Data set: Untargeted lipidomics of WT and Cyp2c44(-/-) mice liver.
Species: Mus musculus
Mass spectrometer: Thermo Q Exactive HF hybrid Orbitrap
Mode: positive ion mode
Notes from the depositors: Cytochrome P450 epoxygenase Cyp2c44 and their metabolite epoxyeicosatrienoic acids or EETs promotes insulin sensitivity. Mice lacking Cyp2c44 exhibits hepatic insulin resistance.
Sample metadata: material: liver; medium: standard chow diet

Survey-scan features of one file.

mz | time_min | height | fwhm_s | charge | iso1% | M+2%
686.4852 | 7.19 | 1.5e6 | 14 | 1 | 45 | -
301.2527 | 7.19 | 9.5e5 | 4 | - | - | -
368.4251 | 7.20 | 6.9e6 | 7 | 1 | 27 | -
367.3360 | 7.20 | 5.1e6 | 4 | - | - | -
371.3156 | 7.20 | 3.5e6 | 4 | - | - | -
388.3421 | 7.20 | 2.6e6 | 4 | - | - | -
608.4884 | 7.20 | 2.3e6 | 13 | 1 | 38 | -
561.4512 | 7.20 | 2.0e6 | 3 | - | - | -
575.4645 | 7.20 | 1.3e6 | 11 | - | - | -
810.4929 | 7.20 | 1.2e6 | 7 | - | - | -
580.4578 | 7.20 | 1.1e6 | 4 | - | - | -
671.4923 | 7.20 | 1.0e6 | 11 | - | - | -
531.4384 | 7.20 | 9.1e5 | 4 | - | - | -
758.5343 | 7.22 | 6.8e6 | 4 | 1 | 47 | 12
376.3421 | 7.22 | 5.9e6 | 3 | - | - | -
359.3157 | 7.22 | 4.0e6 | 3 | - | - | -
942.6444 | 7.22 | 3.9e6 | 4 | 1 | 65 | -
702.2151 | 7.22 | 3.3e6 | 3 | 1 | 68 | 50
526.4825 | 7.22 | 3.0e6 | 18 | 1 | 34 | -
781.5778 | 7.22 | 2.6e6 | 3 | 1 | 57 | -
570.5099 | 7.22 | 2.4e6 | 5 | 1 | 35 | -
545.4540 | 7.22 | 2.2e6 | 7 | 1 | 32 | -
627.4244 | 7.22 | 2.1e6 | 8 | - | - | -
666.5317 | 7.22 | 2.0e6 | 5 | 1 | 39 | -
508.4135 | 7.22 | 1.4e6 | 3 | - | - | -
740.6080 | 7.22 | 1.3e6 | 4 | - | - | -
802.5594 | 7.22 | 1.3e6 | 4 | - | - | -
580.4945 | 7.22 | 1.1e6 | 5 | - | - | -
498.2882 | 7.23 | 4.5e6 | 3 | 1 | 29 | -
480.2778 | 7.23 | 4.3e6 | 4 | 1 | 29 | -
738.5357 | 7.23 | 4.1e6 | 3 | 1 | 46 | -
455.3728 | 7.23 | 2.2e6 | 20 | - | - | -
515.3147 | 7.23 | 2.0e6 | 3 | - | - | -
523.4715 | 7.23 | 1.9e6 | 10 | - | - | -
563.4675 | 7.23 | 1.4e6 | 3 | - | - | -
814.5238 | 7.23 | 1.2e6 | 9 | 1 | 51 | -
858.5304 | 7.24 | 7.2e6 | 4 | 1 | 54 | -
401.3414 | 7.24 | 4.3e6 | 4 | 1 | 28 | -
622.5049 | 7.24 | 4.1e6 | 4 | - | - | -
479.3729 | 7.24 | 3.4e6 | 4 | - | - | -
415.3550 | 7.26 | 8.0e6 | 5 | 1 | 26 | -
564.4628 | 7.26 | 3.4e6 | 4 | 1 | 35 | -
547.4352 | 7.26 | 3.1e6 | 5 | - | - | -
392.3735 | 7.26 | 2.2e6 | 4 | - | - | -
398.3263 | 7.26 | 2.2e6 | 4 | - | - | -
578.4783 | 7.26 | 1.9e6 | 9 | - | - | -
569.4186 | 7.26 | 1.8e6 | 5 | - | - | -
423.3468 | 7.26 | 1.7e6 | 4 | - | - | -
431.3129 | 7.27 | 6.4e6 | 4 | 1 | 28 | -
380.3288 | 7.27 | 6.3e6 | 5 | 1 | 26 | -
378.2123 | 7.27 | 4.6e6 | 7 | 1 | 18 | -
424.3418 | 7.27 | 3.8e6 | 4 | - | - | -
477.4662 | 7.27 | 3.7e6 | 5 | 1 | 33 | -
495.4770 | 7.27 | 3.3e6 | 5 | - | - | -
610.5417 | 7.27 | 2.5e6 | 17 | 1 | 40 | -
427.2818 | 7.27 | 2.4e6 | 4 | - | - | -
409.3313 | 7.27 | 2.4e6 | 5 | - | - | -
336.2018 | 7.27 | 2.3e6 | 53 | - | - | -
420.2592 | 7.27 | 1.4e6 | 17 | - | - | -
237.0831 | 7.27 | 1.3e6 | 9 | - | - | -
262.1649 | 7.27 | 1.3e6 | 50 | - | - | -
384.3949 | 7.27 | 1.3e6 | 12 | - | - | -
320.2069 | 7.27 | 1.3e6 | 14 | - | - | -
496.4722 | 7.27 | 1.2e6 | 18 | - | - | -
272.1492 | 7.27 | 1.1e6 | 14 | - | - | -
260.1493 | 7.27 | 1.1e6 | 44 | - | - | -
447.2871 | 7.27 | 1.1e6 | 4 | - | - | -
306.1912 | 7.27 | 1.1e6 | 15 | - | - | -
580.5296 | 7.27 | 1.0e6 | 16 | - | - | -
374.2172 | 7.27 | 1.0e6 | 62 | - | - | -
255.1590 | 7.27 | 9.1e5 | 50 | - | - | -
440.4459 | 7.29 | 4.8e6 | 5 | 1 | 27 | -
334.1862 | 7.29 | 4.0e6 | 55 | 1 | 16 | -
318.1912 | 7.29 | 3.8e6 | 16 | 1 | 16 | -
362.2173 | 7.29 | 3.7e6 | 9 | 1 | 18 | -
432.3835 | 7.29 | 2.8e6 | 5 | 1 | 30 | -
712.4708 | 7.29 | 2.6e6 | 4 | - | - | -
376.2330 | 7.29 | 1.9e6 | 23 | - | - | -
552.5342 | 7.29 | 1.8e6 | 10 | 1 | 41 | -
274.1649 | 7.29 | 1.8e6 | 19 | - | - | -
304.1755 | 7.29 | 1.8e6 | 70 | - | - | -
380.2280 | 7.29 | 1.7e6 | 19 | - | - | -
423.4195 | 7.29 | 1.6e6 | 4 | - | - | -
295.2632 | 7.29 | 1.6e6 | 6 | - | - | -
288.1806 | 7.29 | 1.6e6 | 17 | - | - | -
322.1862 | 7.29 | 1.5e6 | 14 | - | - | -
346.2223 | 7.29 | 1.3e6 | 15 | - | - | -
332.2068 | 7.29 | 1.1e6 | 21 | - | - | -
316.1755 | 7.29 | 1.1e6 | 15 | - | - | -
364.2330 | 7.29 | 1.1e6 | 7 | - | - | -
302.1963 | 7.29 | 1.1e6 | 15 | - | - | -
491.4450 | 7.29 | 1.0e6 | 23 | - | - | -
397.3463 | 7.29 | 9.9e5 | 4 | - | - | -
482.4197 | 7.29 | 9.4e5 | 4 | - | - | -
360.2382 | 7.29 | 9.1e5 | 13 | - | - | -
396.3107 | 7.31 | 8.6e6 | 4 | 1 | 26 | -
300.2719 | 7.31 | 2.7e6 | 4 | - | - | -
452.3731 | 7.31 | 2.1e6 | 5 | - | - | -
844.5461 | 7.31 | 1.3e6 | 6 | - | - | -
424.4261 | 7.31 | 1.1e6 | 7 | - | - | -
522.4874 | 7.32 | 2.9e6 | 4 | - | - | -
942.5461 | 7.32 | 2.1e6 | 4 | - | - | -
850.5267 | 7.32 | 1.9e6 | 4 | 1 | 52 | -
626.5727 | 7.32 | 1.7e6 | 7 | 1 | 42 | -
900.5953 | 7.32 | 1.4e6 | 5 | 1 | 57 | -
654.5313 | 7.34 | 1.9e6 | 8 | 1 | 47 | -
444.3680 | 7.34 | 1.9e6 | 4 | - | - | -
510.4874 | 7.35 | 7.6e6 | 8 | 1 | 33 | -
564.4391 | 7.35 | 7.1e6 | 4 | 1 | 35 | -
834.5300 | 7.35 | 3.2e6 | 7 | 1 | 52 | -
812.5428 | 7.35 | 1.4e6 | 8 | 1 | 50 | -
926.6114 | 7.35 | 1.2e6 | 4 | - | - | -
506.3387 | 7.36 | 9.4e6 | 4 | 1 | 31 | -
788.5458 | 7.36 | 7.0e6 | 4 | 1 | 49 | -
489.3121 | 7.36 | 6.1e6 | 4 | 1 | 29 | -
463.3777 | 7.36 | 5.0e6 | 5 | 1 | 31 | -
584.4522 | 7.36 | 3.1e6 | 7 | 1 | 43 | -
688.4640 | 7.36 | 2.9e6 | 5 | 1 | 39 | -
864.5764 | 7.36 | 2.7e6 | 8 | 1 | 50 | -
566.4182 | 7.36 | 2.6e6 | 4 | 1 | 35 | -
898.5819 | 7.36 | 2.3e6 | 5 | 1 | 51 | -
645.4346 | 7.36 | 1.8e6 | 7 | - | - | -
572.4538 | 7.36 | 1.6e6 | 6 | - | - | -
802.5565 | 7.36 | 1.1e6 | 7 | 1 | 42 | -
816.5390 | 7.36 | 9.3e5 | 6 | 1 | 44 | -
796.5131 | 7.38 | 4.8e6 | 6 | 1 | 54 | -
846.5653 | 7.38 | 4.8e6 | 6 | 1 | 51 | -
782.5339 | 7.38 | 4.5e6 | 10 | 1 | 47 | -
834.5865 | 7.38 | 4.2e6 | 7 | 1 | 51 | -
804.5548 | 7.38 | 2.6e6 | 3 | 1 | 60 | -
412.3416 | 7.38 | 2.3e6 | 3 | - | - | -
510.3781 | 7.38 | 2.0e6 | 3 | - | - | -
758.5346 | 7.38 | 1.9e6 | 9 | 1 | 46 | -
666.5311 | 7.38 | 1.8e6 | 8 | 1 | 44 | -
458.4196 | 7.38 | 1.1e6 | 3 | - | - | -
510.4513 | 7.39 | 4.7e6 | 4 | 1 | 32 | -
589.4462 | 7.39 | 4.7e6 | 9 | 1 | 43 | 11
756.5560 | 7.39 | 3.2e6 | 4 | 1 | 47 | -
889.5000 | 7.39 | 2.2e6 | 6 | 1 | 55 | -
571.4136 | 7.39 | 1.9e6 | 4 | - | - | -
415.3350 | 7.39 | 1.4e6 | 3 | - | - | -
668.5825 | 7.39 | 9.5e5 | 25 | - | - | -
528.4978 | 7.40 | 4.3e6 | 11 | 1 | 34 | -
526.4095 | 7.40 | 4.2e6 | 4 | 1 | 37 | -
539.4455 | 7.40 | 4.1e6 | 4 | - | - | -
557.3990 | 7.40 | 2.3e6 | 4 | - | - | -
221.1319 | 7.40 | 1.5e6 | 4 | - | - | -
583.4146 | 7.40 | 1.3e6 | 3 | - | - | -
664.5155 | 7.40 | 1.1e6 | 15 | 1 | 49 | -
221.1388 | 7.40 | 1.0e6 | 4 | - | - | -
513.4297 | 7.40 | 9.8e5 | 4 | - | - | -
435.4191 | 7.42 | 6.7e6 | 5 | 1 | 34 | -
638.4992 | 7.42 | 4.2e6 | 14 | 1 | 45 | -
784.5502 | 7.42 | 3.1e6 | 6 | - | - | -
849.5087 | 7.42 | 2.6e6 | 6 | 1 | 55 | 21
494.3599 | 7.42 | 2.2e6 | 5 | 1 | 30 | -
496.4359 | 7.42 | 1.3e6 | 5 | - | - | -
778.5033 | 7.43 | 5.3e6 | 5 | 1 | 47 | -
605.4401 | 7.43 | 3.8e6 | 22 | - | - | -
519.4400 | 7.43 | 3.2e6 | 3 | 1 | 34 | -
468.4040 | 7.43 | 2.3e6 | 3 | - | - | -
435.3465 | 7.43 | 1.7e6 | 4 | - | - | -
536.4666 | 7.43 | 1.6e6 | 3 | - | - | -
598.5405 | 7.43 | 1.4e6 | 26 | - | - | -
559.3549 | 7.43 | 9.8e5 | 3 | - | - | -
622.5045 | 7.44 | 4.6e6 | 6 | - | - | -
423.3462 | 7.44 | 4.3e6 | 4 | - | - | -
312.3259 | 7.44 | 4.0e6 | 4 | - | - | -
874.5819 | 7.44 | 2.9e6 | 7 | 1 | 57 | 22
804.5182 | 7.44 | 2.0e6 | 4 | 1 | 44 | -
906.5713 | 7.44 | 1.3e6 | 13 | - | - | -
868.6048 | 7.44 | 1.2e6 | 21 | - | - | -
391.3204 | 7.44 | 1.2e6 | 6 | - | - | -
456.3675 | 7.46 | 7.9e6 | 4 | 1 | 26 | -
840.5753 | 7.46 | 4.7e6 | 18 | 1 | 50 | -
698.4549 | 7.46 | 2.6e6 | 4 | - | - | -
341.3050 | 7.46 | 2.6e6 | 4 | - | - | -
854.4983 | 7.46 | 2.5e6 | 4 | 1 | 62 | -
439.3414 | 7.46 | 2.3e6 | 3 | - | - | -
347.1851 | 7.46 | 2.0e6 | 8 | - | - | -
299.2580 | 7.46 | 2.0e6 | 5 | - | - | -
522.3913 | 7.47 | 2.0e6 | 5 | 1 | 32 | -
496.3755 | 7.48 | 9.2e6 | 4 | 1 | 31 | -
858.5865 | 7.48 | 4.3e6 | 6 | 1 | 43 | 21
804.5578 | 7.48 | 2.1e6 | 4 | 1 | 58 | -
465.4295 | 7.48 | 2.0e6 | 7 | 1 | 29 | -
682.5263 | 7.48 | 1.8e6 | 5 | - | - | -
667.4982 | 7.48 | 9.3e5 | 20 | - | - | -
569.5327 | 7.48 | 9.1e5 | 9 | - | - | -
801.5845 | 7.50 | 4.5e6 | 5 | - | - | -
507.4765 | 7.50 | 3.7e6 | 5 | 1 | 37 | -
505.4607 | 7.50 | 2.6e6 | 8 | 1 | 40 | -
856.5736 | 7.50 | 2.5e6 | 8 | 1 | 54 | -
457.2705 | 7.50 | 1.7e6 | 7 | 1 | 35 | -
854.6564 | 7.50 | 1.5e6 | 6 | 1 | 75 | -
594.5455 | 7.50 | 1.3e6 | 6 | - | - | -
542.5135 | 7.50 | 1.2e6 | 10 | 1 | 43 | -
839.5634 | 7.51 | 7.3e6 | 9 | - | - | -
406.3888 | 7.51 | 3.4e6 | 5 | 1 | 28 | -
810.5288 | 7.51 | 2.6e6 | 5 | 1 | 49 | -
